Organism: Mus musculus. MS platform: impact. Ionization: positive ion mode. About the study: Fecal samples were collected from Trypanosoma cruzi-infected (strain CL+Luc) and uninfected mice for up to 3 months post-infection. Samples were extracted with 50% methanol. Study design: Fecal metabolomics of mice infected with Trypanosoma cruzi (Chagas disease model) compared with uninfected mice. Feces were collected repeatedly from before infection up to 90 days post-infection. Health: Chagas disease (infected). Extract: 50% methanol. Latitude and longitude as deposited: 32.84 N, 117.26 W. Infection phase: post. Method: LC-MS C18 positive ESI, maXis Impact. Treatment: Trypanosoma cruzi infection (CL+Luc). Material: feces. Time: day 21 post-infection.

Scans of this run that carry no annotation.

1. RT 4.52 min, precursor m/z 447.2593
447.259 999
445.260 81
376.241 218
375.238 974
287.162 51
140.110 66
134.031 39
124.081 68

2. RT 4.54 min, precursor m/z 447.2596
447.259 857
445.263 48
376.241 184
375.238 999
140.111 56
124.080 61

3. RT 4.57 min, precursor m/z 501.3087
499.322 61
498.323 58
463.271 46
462.269 53
337.254 78
274.167 122
273.162 541
246.171 179
245.168 999
229.159 83
218.177 102
217.174 539
134.099 128
132.085 110
126.027 62
116.075 198
98.101 263
86.101 102

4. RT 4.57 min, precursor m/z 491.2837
491.284 999
489.321 50
489.266 31
421.267 31
420.268 170
419.264 751
387.207 52
369.197 138
367.181 35
351.186 113
333.177 36
312.198 33
247.088 36
120.084 33

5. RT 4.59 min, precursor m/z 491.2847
491.284 999
489.323 35
420.267 194
419.264 757
369.197 58
351.187 64

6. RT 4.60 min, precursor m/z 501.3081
499.306 139
499.263 81
498.321 178
463.275 108
462.273 152
338.261 89
337.256 148
317.067 123
274.168 165
273.163 592
246.172 173
245.168 999
229.159 128
228.048 67
227.147 95
218.176 129
217.173 630
187.150 80
156.080 145
145.109 93
134.101 234
132.086 175
126.027 134
120.086 67
116.074 184
110.075 73
98.100 257
86.100 90

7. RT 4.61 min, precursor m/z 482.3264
482.323 398
480.301 119
479.302 51
436.319 44
369.243 65
360.162 99
359.163 419
358.154 153
337.256 54
331.168 162
299.143 55
213.168 49
209.136 44
180.109 53
159.122 63
157.082 102
156.081 999
147.118 59
145.106 54
135.081 42
131.076 62
126.025 57
110.075 615
107.053 42

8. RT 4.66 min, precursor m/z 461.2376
461.237 999
459.282 93
459.232 55
459.168 62
458.345 50
445.228 54
403.233 98
390.220 314
389.216 969
353.203 59
335.193 60
331.210 160
315.080 54
277.222 44
270.174 55
257.043 47
256.043 126
228.050 184
180.103 66
177.058 76
161.136 44
149.137 51
148.064 522
144.105 145
130.054 510
102.059 80
93.073 75
84.049 301

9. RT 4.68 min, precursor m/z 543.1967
543.198 628
541.304 284
525.178 133
500.276 69
464.318 78
463.240 203
451.495 102
446.226 140
445.229 566
443.193 71
431.241 172
427.286 65
427.216 223
425.189 93
413.234 80
402.201 275
401.197 999
355.267 69
337.250 69
331.089 150
317.180 82
289.158 73
199.155 69
177.058 77
159.123 81
156.080 91
137.063 94
109.106 65

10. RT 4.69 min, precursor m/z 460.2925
444.211 124
442.195 210
403.235 147
390.231 192
389.218 999
353.200 134
352.196 112
336.082 180
335.196 157
331.213 142
328.105 102
315.082 367
274.055 117
271.124 162
267.177 102
256.047 358
247.087 119
229.055 126
228.051 943
151.115 112
149.099 109
148.063 652
144.105 185
135.121 117
130.055 675
107.093 104
102.059 205
84.050 232

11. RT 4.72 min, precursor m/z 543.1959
543.196 438
541.304 225
541.241 86
540.341 92
540.304 87
527.190 85
507.504 87
498.494 96
464.312 120
463.240 149
451.495 131
445.231 661
443.313 153
431.235 149
427.286 93
427.216 202
425.181 98
413.230 160
402.200 311
401.198 999
401.151 92
395.486 99
355.265 84
331.082 118
317.176 153
289.157 118
180.106 129
156.081 167

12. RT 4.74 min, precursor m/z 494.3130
492.294 135
491.282 277
465.253 162
447.245 121
419.263 202
397.275 387
376.215 205
368.144 108
355.267 128
349.172 135
331.210 134
331.084 207
330.210 420
314.188 110
313.195 367
312.199 999
304.192 113
287.167 394
277.220 110
258.188 225
245.157 347
204.070 132
180.106 150
165.059 193
161.064 133
151.117 107
147.120 123
136.081 147

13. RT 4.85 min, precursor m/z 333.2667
331.214 94
331.084 228
316.063 110
315.053 190
279.236 357
270.057 98
261.224 326
243.213 99
229.054 136
228.051 999
173.139 209
159.122 146
149.136 135
147.121 189
145.106 128
137.136 99
135.122 302
133.105 212
131.088 160
123.121 142
121.105 282
119.090 158
109.105 329
107.090 228
95.090 631
93.075 170
91.060 93
81.074 308

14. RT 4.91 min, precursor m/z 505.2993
505.300 999
503.284 26
447.298 39
435.287 24
434.281 112
433.280 500
411.251 26
356.270 20
355.263 93

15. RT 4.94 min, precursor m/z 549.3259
549.327 999
547.361 129
546.345 27
513.222 16
479.313 17
478.308 88
477.305 349
473.324 24
463.209 17
455.315 49
430.307 19
399.332 25
381.316 50
355.266 28
145.104 15

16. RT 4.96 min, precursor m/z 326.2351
324.236 999
253.089 52
211.078 54
177.133 167
159.121 248
153.135 77
151.116 141
149.137 181
149.104 49
135.120 197
133.106 574
132.105 290
131.089 172
123.083 54
121.105 67
119.088 77
117.074 67
109.069 56
107.090 185
105.075 160
97.069 53
95.091 70
93.074 272
91.059 93
86.101 597
83.053 102
81.076 65
79.059 95

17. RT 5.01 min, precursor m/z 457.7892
455.259 139
449.271 93
448.249 82
447.245 332
445.207 141
432.267 144
431.267 218
429.230 208
389.255 999
373.280 89
355.268 555
351.195 80
337.253 74
327.118 74
254.160 76
228.051 124
189.129 85
173.136 136
161.136 164
159.119 155
149.101 403
147.121 208
145.106 95
137.099 72
133.105 130
109.104 77
107.091 91
81.076 74

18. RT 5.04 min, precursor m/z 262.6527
241.132 206
232.125 657
224.127 187
223.121 999
217.080 198
215.123 156
214.115 446
207.058 137
206.115 124
205.110 212
203.062 126
200.110 123
199.068 137
196.098 156
195.107 139
193.044 156
191.106 225
184.098 108
182.100 176
173.094 305
159.121 229
157.105 146
145.104 189
133.104 152
131.090 167
129.074 107
105.075 155
93.074 105

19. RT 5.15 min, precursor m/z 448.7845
447.243 999
446.782 48
446.280 93
446.233 42
445.227 152
430.235 82
429.233 290
427.217 71
411.224 70
373.275 73
356.268 63
355.266 295
353.252 44
337.256 73
199.152 41
195.141 55
161.137 71
159.121 117
147.121 56
145.105 42
135.122 53
133.105 48
105.074 40
95.089 42

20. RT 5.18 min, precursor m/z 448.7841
447.243 999
446.782 44
446.277 93
445.227 104
430.234 88
429.233 258
427.216 41
411.224 60
373.275 63
356.271 80
355.266 248
337.255 64
195.142 47
161.136 67
159.121 116
147.120 87
140.110 52
135.121 53
124.080 65

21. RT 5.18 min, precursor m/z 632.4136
632.414 999
623.911 37
623.407 38
614.904 34
483.266 46
481.248 73
466.260 45
465.253 157
463.238 47
448.247 103
447.243 384
446.786 36
446.282 62
445.227 80
437.275 34
429.232 79
419.266 37
410.761 35
410.261 34
391.286 44
374.280 39
373.275 152
356.270 124
355.266 424
353.250 50
337.255 59
161.136 36
159.120 69

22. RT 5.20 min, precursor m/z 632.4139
632.414 999
623.910 33
614.904 36
614.404 41
536.234 33
483.264 74
481.249 58
466.257 57
465.254 172
463.242 56
448.246 117
447.243 382
446.786 40
446.283 49
445.228 65
429.232 98
419.266 40
410.262 41
391.288 55
374.279 43
373.277 166
356.269 122
355.266 498
353.251 45
337.255 75
161.137 40
159.120 55
147.121 39

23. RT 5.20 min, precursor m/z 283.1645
271.124 85
269.109 98
233.134 266
224.128 999
215.123 647
209.124 71
206.117 318
205.103 78
203.105 101
200.117 123
197.112 90
196.100 121
191.109 75
190.097 72
187.108 87
183.092 76
178.103 71
161.136 81
159.120 176
145.105 87
133.105 109
131.090 72
119.091 91
107.090 69
105.074 87
95.090 97
85.069 69
81.074 82

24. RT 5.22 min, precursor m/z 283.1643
271.122 101
269.110 112
251.100 80
233.134 336
224.128 999
223.120 84
215.123 667
206.118 358
205.105 92
203.106 96
200.118 148
196.098 134
191.111 79
190.097 85
187.110 120
173.136 97
172.087 86
159.121 195
147.120 87
145.104 81
133.105 93
131.091 118
121.106 106
119.090 88
107.090 113
105.074 148
95.090 171
93.074 102

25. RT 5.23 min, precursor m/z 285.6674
271.124 61
269.108 78
242.139 69
233.134 331
224.129 999
215.123 595
209.124 53
206.118 323
203.105 67
200.118 122
197.112 104
196.098 107
191.111 51
190.098 64
187.107 77
181.093 58
178.097 55
161.136 70
159.121 145
147.121 80
145.105 96
143.057 54
133.105 70
121.105 53
119.089 62
107.090 54
105.074 95
95.090 74

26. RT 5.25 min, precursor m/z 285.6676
271.125 63
269.110 104
251.099 66
242.138 70
233.133 344
224.129 999
215.124 644
206.118 293
205.116 71
203.105 77
200.118 134
197.112 84
196.099 126
190.098 83
187.107 81
181.093 81
161.137 90
159.121 169
147.121 92
145.105 72
133.104 94
131.090 79
121.105 64
119.089 76
107.089 65
105.074 143
95.089 110
93.075 63

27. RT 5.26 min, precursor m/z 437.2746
437.276 45
431.264 40
429.235 51
355.262 42
354.207 81
353.202 590
351.189 101
336.196 168
335.193 999
333.175 212
317.181 160
315.165 60
263.080 41
161.135 44
159.120 54
149.139 45
147.120 40
143.091 47
95.089 41

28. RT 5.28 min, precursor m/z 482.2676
354.207 123
353.203 777
336.196 162
335.192 999
318.188 43
317.183 167
290.198 78
289.194 400
279.174 44
245.168 90
188.147 157
177.115 61
176.110 376
169.137 78
160.080 54
158.100 138
132.085 46
86.101 80

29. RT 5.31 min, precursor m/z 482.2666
354.205 128
353.203 771
336.197 190
335.192 999
318.188 52
317.185 236
290.197 145
289.194 642
279.172 91
245.169 176
188.147 283
177.114 91
176.111 736
169.138 139
160.116 52
160.080 99
158.100 259
132.084 65
126.132 51
120.084 79
86.101 130

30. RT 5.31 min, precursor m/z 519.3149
519.313 999
517.351 189
517.303 122
516.339 53
449.298 34
449.265 25
448.300 142
447.294 608
445.282 65
431.263 35
142.943 55

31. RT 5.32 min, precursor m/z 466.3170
466.317 516
464.243 127
463.239 735
448.250 293
447.243 999
446.229 125
445.227 459
445.166 116
430.236 123
429.232 332
427.215 132
411.225 122
356.266 149
355.265 371
353.248 221
337.228 206
335.241 119
305.212 379
277.221 117
161.136 168
159.120 216
147.121 136
145.104 158
135.120 146
133.105 121
123.048 307
107.090 128
85.034 174

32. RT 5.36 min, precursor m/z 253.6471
239.181 142
224.129 999
215.125 214
206.118 328
203.104 153
203.063 162
195.060 188
193.045 151
190.100 157
185.137 137
183.086 169
177.090 182
171.121 211
170.081 281
169.073 358
163.075 153
159.120 274
157.105 171
150.067 144
147.122 365
145.105 206
133.104 217
119.089 188
107.090 229
105.075 423
97.972 200
95.090 154
93.075 195

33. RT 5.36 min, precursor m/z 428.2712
412.226 51
411.223 166
373.276 110
356.270 264
355.266 999
337.255 48
261.189 41
247.173 61
245.158 70
227.183 46
213.168 76
199.152 54
161.137 46
159.121 69
147.121 70
145.105 59

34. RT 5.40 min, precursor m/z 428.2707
412.226 51
411.223 167
393.212 41
373.276 69
356.269 272
355.266 999
337.256 43
247.172 44
245.157 66
227.183 48
213.167 72
199.152 51
159.121 52
147.121 58
145.105 47

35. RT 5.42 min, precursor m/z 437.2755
434.288 77
429.230 85
427.194 253
425.182 61
410.189 95
409.185 367
407.173 117
357.271 57
356.269 299
355.265 999
353.201 103
339.230 84
337.257 59
335.193 189
276.197 151
267.211 154
245.155 81
227.148 71
213.167 76
204.179 170
199.153 102
171.120 60
161.136 63
159.122 59
147.120 92
145.105 68
119.091 56
107.089 74

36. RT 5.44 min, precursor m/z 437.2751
434.287 130
429.234 86
428.205 70
427.194 291
411.221 59
410.185 75
409.184 416
407.169 149
357.274 82
356.272 218
355.266 999
353.203 214
339.229 73
335.191 217
277.201 81
276.199 117
267.211 125
254.206 82
247.174 58
227.184 81
213.167 77
204.178 153
199.152 86
173.137 78
159.119 101
147.121 97
145.105 101
105.075 72

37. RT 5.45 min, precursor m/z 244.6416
233.134 269
224.128 999
217.078 163
215.123 311
206.116 363
203.105 192
203.062 293
197.108 303
196.098 242
193.042 228
190.097 172
183.090 203
177.090 177
170.082 493
169.074 282
159.121 222
145.104 291
144.097 172
133.105 181
131.089 254
119.089 222
115.982 246
107.090 404
105.073 494
97.972 383
95.089 175
91.058 240
81.075 211

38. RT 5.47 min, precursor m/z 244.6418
233.133 242
224.129 999
217.078 172
215.123 279
206.118 405
203.105 224
203.063 285
197.107 266
196.098 201
195.058 180
193.041 207
185.054 188
183.090 215
177.089 201
175.032 177
170.082 486
169.075 256
159.121 227
157.105 174
145.105 194
131.091 244
119.089 231
115.982 177
107.089 397
105.074 409
97.972 290
91.059 217
81.075 213

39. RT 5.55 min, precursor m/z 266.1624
233.134 577
225.129 128
224.128 999
223.121 186
215.124 441
214.115 124
206.119 208
203.105 202
203.062 130
197.108 205
196.096 190
193.041 119
183.089 237
177.090 187
170.081 426
169.073 243
159.120 155
157.104 122
149.099 119
145.106 147
119.089 188
107.091 271
105.075 271
97.973 145
95.091 213
93.074 152
91.057 160
79.058 131

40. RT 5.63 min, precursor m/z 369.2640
369.263 999
367.250 332
355.266 935
353.252 83
273.190 104
254.206 224
247.171 113
245.157 115
239.184 151
228.053 123
227.181 156
213.167 217
211.150 112
199.152 204
185.135 117
183.124 130
173.138 114
161.137 138
159.122 293
157.106 142
147.121 101
145.106 201
143.090 84
133.106 116
119.090 100
109.106 108
107.091 109
105.073 119

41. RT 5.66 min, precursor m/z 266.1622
242.142 149
233.134 394
231.094 99
224.130 999
223.119 133
215.122 300
206.117 159
203.061 105
197.106 196
196.098 115
193.041 130
180.088 103
176.082 103
170.082 220
169.074 161
159.120 100
157.105 100
149.100 172
147.120 194
145.106 151
133.105 105
131.089 209
129.073 97
119.089 184
107.089 405
105.074 201
93.073 100
79.059 130

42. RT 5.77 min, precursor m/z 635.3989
635.399 999
565.385 11
564.381 61
563.378 185

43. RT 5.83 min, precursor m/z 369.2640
369.263 614
367.247 280
355.266 999
273.188 103
254.205 242
247.173 127
245.157 95
239.184 183
227.181 145
213.168 207
211.149 94
199.151 194
185.136 145
173.134 124
171.120 103
163.079 133
161.136 113
159.120 234
157.105 165
149.062 115
147.121 185
145.104 339
133.104 143
131.090 114
123.048 243
119.091 98
109.105 95
85.032 87

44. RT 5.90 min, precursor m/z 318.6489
300.042 210
283.031 85
282.031 999
264.022 384
256.052 288
254.037 180
246.010 120
238.042 323
236.023 60
228.057 167
222.012 64
220.031 134
213.168 97
210.047 210
202.022 166
192.037 93
185.137 60
159.121 84
147.122 88
145.105 123
133.105 87
121.104 71
119.090 76
107.090 128
105.074 133
95.090 147
93.073 70
91.059 78

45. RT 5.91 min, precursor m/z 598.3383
462.269 71
356.269 164
355.266 590
337.254 69
209.067 123
208.064 873
191.057 64
190.053 518
163.062 119
162.059 999
146.063 66

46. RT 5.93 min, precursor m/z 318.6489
300.040 170
283.036 110
282.032 999
264.022 400
256.052 316
254.204 54
254.037 152
246.010 138
238.042 320
236.026 70
228.058 155
220.032 142
213.167 58
210.047 147
202.022 129
199.151 66
192.036 54
185.137 59
161.135 52
159.120 108
147.120 125
145.104 133
133.107 63
131.088 52
119.089 79
107.090 87
105.074 106
95.089 77

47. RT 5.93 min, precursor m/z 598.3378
462.268 58
356.270 175
355.266 562
337.256 56
209.067 109
208.064 845
191.057 68
190.053 535
163.062 80
162.059 999
146.064 53

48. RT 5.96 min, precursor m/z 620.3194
620.320 790
520.271 43
414.272 87
413.268 270
231.050 106
230.046 999
208.062 42
148.008 50

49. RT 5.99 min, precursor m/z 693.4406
693.440 999
623.430 6
622.422 34
621.420 119
367.250 8
131.073 6

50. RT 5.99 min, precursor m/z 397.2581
397.258 999
395.242 62
371.211 42
357.277 50
355.221 55
353.204 54
333.242 65
316.239 60
315.231 110
314.137 46
261.100 61
215.187 45
211.152 46
189.090 43
171.122 40
163.152 51
161.136 75
159.121 89
147.121 61
144.105 42
143.090 45
135.121 79
131.091 55
109.104 43
107.090 66
95.089 54
85.035 80
81.075 54

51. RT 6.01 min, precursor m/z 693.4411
693.440 999
623.422 10
622.423 38
621.419 104
